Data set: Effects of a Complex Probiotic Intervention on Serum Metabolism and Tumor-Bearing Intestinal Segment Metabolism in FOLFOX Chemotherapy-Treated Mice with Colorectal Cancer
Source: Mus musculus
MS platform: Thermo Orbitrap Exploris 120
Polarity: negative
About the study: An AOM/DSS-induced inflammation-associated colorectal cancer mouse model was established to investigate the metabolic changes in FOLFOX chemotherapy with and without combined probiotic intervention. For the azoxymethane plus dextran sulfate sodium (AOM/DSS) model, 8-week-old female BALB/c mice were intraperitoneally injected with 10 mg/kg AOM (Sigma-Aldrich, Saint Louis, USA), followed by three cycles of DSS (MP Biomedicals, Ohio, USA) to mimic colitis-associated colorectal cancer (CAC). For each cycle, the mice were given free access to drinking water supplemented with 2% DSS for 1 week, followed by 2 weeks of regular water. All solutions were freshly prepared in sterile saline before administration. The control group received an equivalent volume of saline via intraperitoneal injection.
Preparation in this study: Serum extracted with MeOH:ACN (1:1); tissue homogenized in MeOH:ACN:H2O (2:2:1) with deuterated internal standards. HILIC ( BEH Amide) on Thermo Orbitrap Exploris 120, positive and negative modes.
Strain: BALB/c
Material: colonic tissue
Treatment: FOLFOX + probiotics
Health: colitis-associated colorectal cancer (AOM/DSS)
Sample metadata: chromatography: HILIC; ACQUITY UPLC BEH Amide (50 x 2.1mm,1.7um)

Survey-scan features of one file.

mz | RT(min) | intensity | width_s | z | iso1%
136.891 | 2.47 | 1.7e5 | 6 | - | -
237.007 | 2.47 | 1.7e5 | 36 | - | -
218.041 | 2.47 | 1.5e5 | 5 | - | -
367.060 | 2.48 | 1.2e6 | 3 | - | -
447.162 | 2.48 | 1.1e6 | 3 | - | -
469.143 | 2.48 | 1.1e6 | 3 | - | -
485.117 | 2.48 | 7.7e5 | 3 | - | -
383.034 | 2.48 | 7.6e5 | 3 | - | -
146.045 | 2.48 | 4.0e5 | 4 | - | -
545.129 | 2.48 | 2.8e5 | 3 | - | -
529.152 | 2.48 | 2.8e5 | 3 | - | -
446.089 | 2.48 | 2.4e5 | 3 | - | -
298.140 | 2.48 | 1.7e5 | 3 | - | -
449.064 | 2.48 | 1.5e5 | 3 | - | -
364.086 | 2.49 | 1.5e6 | 3 | 1 | 15
380.060 | 2.49 | 9.9e5 | 3 | - | -
719.177 | 2.49 | 9.8e5 | 3 | - | -
587.156 | 2.49 | 7.6e5 | 3 | - | -
458.067 | 2.49 | 5.0e5 | 3 | - | -
318.060 | 2.49 | 4.0e5 | 4 | - | -
474.042 | 2.49 | 3.0e5 | 3 | - | -
251.073 | 2.49 | 2.9e5 | 6 | - | -
462.062 | 2.49 | 2.5e5 | 3 | - | -
340.042 | 2.49 | 2.3e5 | 4 | - | -
340.055 | 2.49 | 1.8e5 | 4 | - | -
112.040 | 2.49 | 1.5e5 | 21 | - | -
333.121 | 2.50 | 5.1e5 | 3 | - | -
74.024 | 2.50 | 3.9e5 | 7 | - | -
116.035 | 2.50 | 3.7e5 | 5 | - | -
393.134 | 2.50 | 2.6e5 | 5 | - | -
402.087 | 2.50 | 1.7e5 | 5 | - | -
352.087 | 2.50 | 1.6e5 | 3 | - | -
429.061 | 2.50 | 1.5e5 | 7 | - | -
272.061 | 2.51 | 1.6e6 | 8 | - | -
204.029 | 2.51 | 1.6e6 | 7 | 1 | 10
206.045 | 2.51 | 1.5e6 | 3 | 1 | 11
195.044 | 2.51 | 1.2e6 | 3 | - | -
293.175 | 2.51 | 1.2e6 | 13 | 1 | 18
292.129 | 2.51 | 1.2e6 | 3 | - | -
283.163 | 2.51 | 1.1e6 | 3 | - | -
191.019 | 2.51 | 7.0e5 | 19 | - | -
129.019 | 2.51 | 6.9e5 | 19 | - | -
273.065 | 2.51 | 6.7e5 | 7 | - | -
155.046 | 2.51 | 6.5e5 | 8 | - | -
289.103 | 2.51 | 5.9e5 | 3 | - | -
224.067 | 2.51 | 5.6e5 | 6 | - | -
317.147 | 2.51 | 5.5e5 | 3 | - | -
305.055 | 2.51 | 5.3e5 | 7 | 1 | 26
256.093 | 2.51 | 5.2e5 | 7 | - | -
336.061 | 2.51 | 5.1e5 | 6 | - | -
359.148 | 2.51 | 4.8e5 | 3 | - | -
185.056 | 2.51 | 4.5e5 | 13 | - | -
212.067 | 2.51 | 4.5e5 | 5 | - | -
261.054 | 2.51 | 4.4e5 | 7 | - | -
319.088 | 2.51 | 4.4e5 | 6 | - | -
377.155 | 2.51 | 4.2e5 | 4 | - | -
269.041 | 2.51 | 4.1e5 | 3 | - | -
524.194 | 2.51 | 4.0e5 | 3 | - | -
508.155 | 2.51 | 3.5e5 | 3 | - | -
390.142 | 2.51 | 3.3e5 | 3 | - | -
321.050 | 2.51 | 3.3e5 | 7 | - | -
266.041 | 2.51 | 3.2e5 | 7 | - | -
227.066 | 2.51 | 3.1e5 | 7 | - | -
226.074 | 2.51 | 3.1e5 | 3 | - | -
406.116 | 2.51 | 2.9e5 | 3 | - | -
368.050 | 2.51 | 2.9e5 | 6 | - | -
435.160 | 2.51 | 2.7e5 | 3 | - | -
284.061 | 2.51 | 2.7e5 | 7 | - | -
256.019 | 2.51 | 2.5e5 | 11 | - | -
534.166 | 2.51 | 2.4e5 | 5 | - | -
145.014 | 2.51 | 2.4e5 | 15 | - | -
85.029 | 2.51 | 2.4e5 | 5 | - | -
202.071 | 2.51 | 2.3e5 | 13 | - | -
267.025 | 2.51 | 2.3e5 | 6 | - | -
243.097 | 2.51 | 2.3e5 | 8 | - | -
443.114 | 2.51 | 2.3e5 | 6 | - | -
352.098 | 2.51 | 2.2e5 | 3 | - | -
229.082 | 2.51 | 2.1e5 | 7 | - | -
240.046 | 2.51 | 2.1e5 | 11 | - | -
272.034 | 2.51 | 2.0e5 | 6 | - | -
346.190 | 2.51 | 1.8e5 | 3 | - | -
416.094 | 2.51 | 1.6e5 | 3 | - | -
224.051 | 2.51 | 1.6e5 | 7 | - | -
275.062 | 2.51 | 1.5e5 | 4 | - | -
464.199 | 2.51 | 1.5e5 | 5 | - | -
226.082 | 2.52 | 1.2e6 | 7 | - | -
285.084 | 2.52 | 1.1e6 | 3 | 1 | 14
126.019 | 2.52 | 1.0e6 | 18 | - | -
282.251 | 2.52 | 9.5e5 | 68 | 1 | 13
318.111 | 2.52 | 8.4e5 | 3 | - | -
299.137 | 2.52 | 7.4e5 | 3 | - | -
228.063 | 2.52 | 7.4e5 | 5 | - | -
343.171 | 2.52 | 7.2e5 | 3 | 1 | 21
237.972 | 2.52 | 6.7e5 | 5 | - | -
288.059 | 2.52 | 6.6e5 | 3 | - | -
356.158 | 2.52 | 6.0e5 | 3 | - | -
379.066 | 2.52 | 5.7e5 | 3 | - | -
207.077 | 2.52 | 5.0e5 | 4 | - | -
381.107 | 2.52 | 5.0e5 | 3 | - | -
301.058 | 2.52 | 4.8e5 | 4 | - | -
